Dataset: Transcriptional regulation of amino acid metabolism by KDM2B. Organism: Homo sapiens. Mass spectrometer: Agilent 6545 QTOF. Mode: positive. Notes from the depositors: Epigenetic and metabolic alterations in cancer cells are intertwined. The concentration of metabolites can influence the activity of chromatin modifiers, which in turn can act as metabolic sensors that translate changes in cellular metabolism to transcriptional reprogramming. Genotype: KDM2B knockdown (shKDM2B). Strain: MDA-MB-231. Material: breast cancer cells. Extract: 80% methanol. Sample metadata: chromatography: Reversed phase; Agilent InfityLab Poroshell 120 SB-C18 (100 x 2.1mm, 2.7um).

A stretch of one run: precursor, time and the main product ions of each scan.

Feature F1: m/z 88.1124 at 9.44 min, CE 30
intense: 70.0657. moderate: 72.9988. faint: 56.0502,72.0817.

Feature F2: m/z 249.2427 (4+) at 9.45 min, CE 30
intense: 140.1438,464.4195,358.3428. moderate: 161.0962,576.5449,204.1374,141.1471,358.8454,302.2798,577.5441,603.5610,490.4367,84.0820,602.5637,145.9670. faint: 465.4159,109.1014,202.8954,685.3278.

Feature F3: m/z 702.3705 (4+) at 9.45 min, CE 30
intense: 818.4418,859.4501,850.4407,765.7664,750.0544,1141.7246,811.4034,310.1150,915.4828,649.8429,197.1280,816.4025,334.6030,584.3032,266.1639,292.1062.

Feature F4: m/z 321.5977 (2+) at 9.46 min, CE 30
intense: 160.0430,114.0379,218.0590,233.0592. moderate: 179.0496,217.0636,91.0550,336.1021,162.0219,76.0225,290.0949,308.0895,220.0423,70.0657,161.0463. faint: 130.0496,408.1196,97.7355,176.0717,148.0753.

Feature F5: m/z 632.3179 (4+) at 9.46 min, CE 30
intense: 665.3400,636.3076,680.6877,726.7056,627.7985,726.3741,681.0259,727.0430,641.8109,1114.5576,251.1059,675.3474,765.4047,666.3497,628.3178,287.1510,756.4266,681.3463,1020.5210,636.8129,650.3145,908.4825,1021.0159,642.3046,1021.5112,675.0146,304.1778,717.3790,445.7312,550.3096,836.4781,682.3763,717.0329,1115.5818,717.7072,706.8537.

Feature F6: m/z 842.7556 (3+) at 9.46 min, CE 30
intense: 1114.5554,1115.5813,665.3376,636.3100,627.7918,636.8111,1227.6666,956.5024,908.4566,1228.6450,628.2941,1027.5477,1116.5607,287.1510,756.4236. moderate: 637.3124,692.8558,885.4806,641.8078,1028.5454,666.3497,550.3066,957.5196,693.3610,304.1777,1089.5417,1080.5249,1021.5112,1229.6672,1299.6304,1021.0159,757.4141,684.3417,765.4047,347.1352,682.3763.

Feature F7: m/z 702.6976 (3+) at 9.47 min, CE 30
intense: 166.0858,290.0992,272.0886,1363.7257,1235.6639,201.0877,385.1382,864.4681,403.1390,1364.7235,237.1244,953.5095,1236.6483,993.5131,997.5078,1106.5890,936.0004,1127.6235,852.9852. moderate: 997.0367,879.4609,871.4673,242.1513,878.9676,787.4197,935.4744,1198.6592,516.2267,1462.8080,357.1723,183.0768,786.9367,852.4944,865.4797,880.4752,909.9906.

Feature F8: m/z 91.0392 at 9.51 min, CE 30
intense: 72.0818,59.0309,77.0411,73.0462. moderate: 58.0345,50.0180.

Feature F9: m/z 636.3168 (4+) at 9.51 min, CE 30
intense: 665.3394,636.3102,342.2013,650.8182,542.9282,2537.1421,550.3096,682.3595,627.7953,560.2749,2219.1567,965.4939,310.4675,556.2591,681.0090,490.0865,289.7811,384.4159.

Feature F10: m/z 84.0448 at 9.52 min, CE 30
intense: 84.0448,55.0552,56.0503. faint: 56.9656.

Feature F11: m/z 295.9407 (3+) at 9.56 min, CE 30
intense: 140.1440. moderate: 589.5252,250.8947,254.8877,477.4023,268.9041,141.1472,236.8781,445.3729,575.5070,557.5045,364.8381,463.3845,281.9119,69.6454. faint: 201.8660,590.5281.

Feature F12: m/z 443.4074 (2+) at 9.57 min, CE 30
intense: 140.1440. moderate: 714.6415,696.6342,141.1471,602.5217,584.5177. faint: 715.6511,575.5090,747.6639,746.6760.

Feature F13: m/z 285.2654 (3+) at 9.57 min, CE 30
intense: 140.1439. moderate: 357.8289,575.5090,463.3845,445.3746,141.1471,358.3302,123.0804,95.0863. faint: 109.1014.

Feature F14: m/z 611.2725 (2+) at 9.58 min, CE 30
intense: 86.0971,228.1347,171.1134. moderate: 505.2058,143.1176,110.0718,253.0918,313.2254,299.1740,356.1030,810.2951,427.1374,881.3317,608.2171,1108.4585,629.2200,679.2462,558.1820,241.0762,200.1394,514.1884. faint: 486.1911,443.1501,229.1380,87.1006,271.1758,312.1136.

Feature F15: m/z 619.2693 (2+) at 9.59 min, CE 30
intense: 86.0969,228.1343,171.1130. moderate: 143.1173,505.2053,313.2243,1060.4417,253.0909,608.2183,110.0717,833.3263,897.3207,679.2455,299.1728,120.0812,241.0757. faint: 826.2927,427.1359,166.0872,200.1389,87.1006,762.2813,312.1136.

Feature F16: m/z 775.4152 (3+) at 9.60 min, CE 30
intense: 225.1223,920.9699,985.5159,859.4249,985.0180,921.4712,1042.0654,243.1340,864.9220,864.4422,921.9775,1041.5519,986.0131,1042.5715,860.4293,865.4249,242.1876,1110.6042,982.5060. moderate: 986.5162,356.2143,795.9084,693.7081,976.5134,1043.0574,247.1270,796.4012,912.4690,983.5259,869.4294,897.4935,922.4847,783.9095,1121.5426,940.5228,445.2318.

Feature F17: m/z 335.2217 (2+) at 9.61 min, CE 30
intense: 217.0635,220.0422,89.0605. moderate: 317.0934,189.0701,133.0862,307.1117,69.5463,116.0711,70.0657,173.0809,91.0552,177.1133,218.0682. faint: 160.0431,271.0911.

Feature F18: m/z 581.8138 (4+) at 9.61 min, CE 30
intense: 627.6725,225.1222,627.3463,243.1336,628.0142,733.4062,788.9086,247.1307,415.2092,762.9204,1110.6156,687.6990,847.9528,171.1133,687.3741,982.5030,733.9150,595.2930,642.3201,839.9537,869.4296,242.1875,699.3564,612.3469,679.0412,1030.5508,853.4596,698.8655,763.4203,852.9632,618.0197,732.3712,840.4619. moderate: 508.7881,789.3922,905.0123.

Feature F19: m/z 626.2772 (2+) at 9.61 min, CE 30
intense: 228.1339,171.1131,143.1175,879.3120,110.0720,313.2253,299.1736. moderate: 120.0813,166.0872,441.1174,354.0837,606.1854,505.2042,484.1724,677.2325,643.2012,908.8724,530.1057,188.0193,272.3912.

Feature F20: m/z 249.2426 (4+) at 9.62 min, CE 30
intense: 140.1440,464.4202. moderate: 161.0964,204.1374,576.5449,358.3430,70.0451,358.8454,302.2848,141.1471,302.7839,245.7219,235.9616,603.5469,145.9670. faint: 367.7637,176.1204,465.4254,168.5711.

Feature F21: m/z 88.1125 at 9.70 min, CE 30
intense: 70.0657. moderate: 72.9987,72.0818. faint: 56.0503.

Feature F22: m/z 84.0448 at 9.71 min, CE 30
intense: 84.0448,55.0552,56.0503. faint: 53.0394.

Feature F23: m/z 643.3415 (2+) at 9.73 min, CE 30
intense: 169.1330,312.1550,197.1276. moderate: 129.1021,216.1356,159.0929,130.0650,211.1455,183.1497,242.1161,1089.5421,612.3183,425.2415,155.0822,97.7273,756.4070,355.1985,316.1853,106.0509,240.1698,327.2047. faint: 268.1685,630.3244,170.1367,717.3610,313.1570,373.2081,871.4270,1239.8732.

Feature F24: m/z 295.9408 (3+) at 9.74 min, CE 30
intense: 140.1439,236.8781. moderate: 250.8943,268.9031,254.8874,589.5284,281.9120,477.4035,141.1471,557.5056,445.3746,364.8381,365.3409. faint: 201.8660,575.5090,463.3845,590.5281.

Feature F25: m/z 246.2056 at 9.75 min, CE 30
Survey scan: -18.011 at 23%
intense: 93.0708,151.1120,133.1012,167.1069,183.9114,169.0850,100.0761,57.0709.

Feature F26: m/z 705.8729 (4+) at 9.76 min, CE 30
intense: 1942.2223,354.1405,421.7122,209.4476,406.7000,278.9146,282.6856,268.3935,201.3148.

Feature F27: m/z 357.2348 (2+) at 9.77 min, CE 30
intense: 89.0605,133.0865. moderate: 177.1130,102.0680,124.0811,80.0551,71.0863,57.0709,117.0739,85.1019,75.0266,155.0985,263.0195,73.0292,146.0941,87.0451,77.0057. faint: 69.7276,93.0367,90.0638,135.0834,131.0882.

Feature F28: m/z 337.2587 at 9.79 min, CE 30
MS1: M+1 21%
intense: 292.2010. moderate: 293.2033.

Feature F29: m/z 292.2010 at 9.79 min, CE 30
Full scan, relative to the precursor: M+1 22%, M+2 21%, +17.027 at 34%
intense: 292.2010. moderate: 209.1288,218.1292. faint: 274.1916,57.0709,58.0661,126.0550,140.1441,234.8824,97.0654,125.0701,149.0233,208.1457,169.0871,115.0765.

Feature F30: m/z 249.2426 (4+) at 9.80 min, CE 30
intense: 140.1439,464.4185,358.3430. moderate: 161.0967,204.1374,576.5449,302.2798,141.1471,358.8454,490.4367,351.3008,145.9670,203.1039,200.1926,607.8734,495.6595,614.9856,367.6902. faint: 476.9487,87.0559,260.6061,110.0293.

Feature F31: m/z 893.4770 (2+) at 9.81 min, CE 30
intense: 1123.6459,1151.6672,1145.6093,270.1074,389.1842,1124.6465,185.1648,417.1814,1146.6025,1420.7538,1152.6722,213.1594,1539.8069,635.3058,1540.8210,502.2649,216.0966,371.1708,1125.6844,723.3752,1363.7131,219.1355,1421.7644. moderate: 1568.8286,429.2086,939.5103,1052.5737,327.2047,390.1845,530.2676,899.4860,1208.5936,1573.8198,1364.7228,1567.7970,1153.6726.

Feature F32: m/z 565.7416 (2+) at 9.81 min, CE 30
intense: 120.0812,160.0605,86.0970. moderate: 159.0912,223.1078,102.0553,121.0847,369.1927,110.0709. faint: 244.0934,187.0862.

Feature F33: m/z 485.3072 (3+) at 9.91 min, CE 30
intense: 688.4354,374.0224,589.3622,392.0323,443.9960,129.1025,362.0255,441.9798,689.4299,199.1810,590.3648,302.0407,556.3463,344.0097,313.2043. moderate: 539.3109,227.1151,132.1033,802.5331,327.2047,540.3220,820.7564,1246.3582,183.1497,575.3519,801.5206,293.9235,426.8012,706.0524,253.3475,606.3835,140.0246,166.6897,272.0802,113.6440,177.1200.

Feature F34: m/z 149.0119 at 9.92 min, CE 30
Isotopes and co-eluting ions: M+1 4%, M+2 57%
intense: 84.9605,111.0233. moderate: 53.0226.

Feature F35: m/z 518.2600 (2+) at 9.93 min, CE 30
intense: 159.0909,129.1023,226.1537,357.2519,170.0608,136.0760,130.0649,400.1147,132.0818,260.1954,285.0861,535.1780. moderate: 394.1252,358.2530,72.0818,382.1032,563.1793,84.0813,202.0865,227.1573,244.1658,86.0970,279.0959,564.1819,552.2125,634.2450,536.1885,160.0949. faint: 302.1154,171.0645,251.1022,77.8164,633.3370,214.0977.

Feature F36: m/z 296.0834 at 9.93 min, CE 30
intense: 278.0728,296.0861. moderate: 58.0660,140.1443,237.0344,279.0783.

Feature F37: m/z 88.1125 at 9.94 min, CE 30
intense: 70.0657. moderate: 72.9987. faint: 56.0502.

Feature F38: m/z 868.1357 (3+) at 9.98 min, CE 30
intense: 230.1150,472.2392,358.1687,341.1446,1575.8281,1104.6329,242.1521,906.4860,1005.5673,186.1239,1105.6475,200.1039,670.3647,1576.8441,260.1597,769.4171. moderate: 195.0756,287.1741,313.1884,214.1541,599.3220,473.2458,571.3025,455.2158,471.2602,243.1341,213.0851,770.4302,731.9014,257.1219,1006.5660,301.1514,454.2318,212.1032,340.1631,244.0933.

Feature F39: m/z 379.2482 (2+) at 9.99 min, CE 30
intense: 89.0605,133.0864. moderate: 177.1131,102.0680,80.0552,124.0810,70.1072,155.0987,73.0290,87.0443. faint: 345.1563,58.0660.

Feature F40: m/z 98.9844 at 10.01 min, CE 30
intense: 98.9846. faint: 71.0499,83.0862,55.0552,70.0662,69.0342,56.0881.
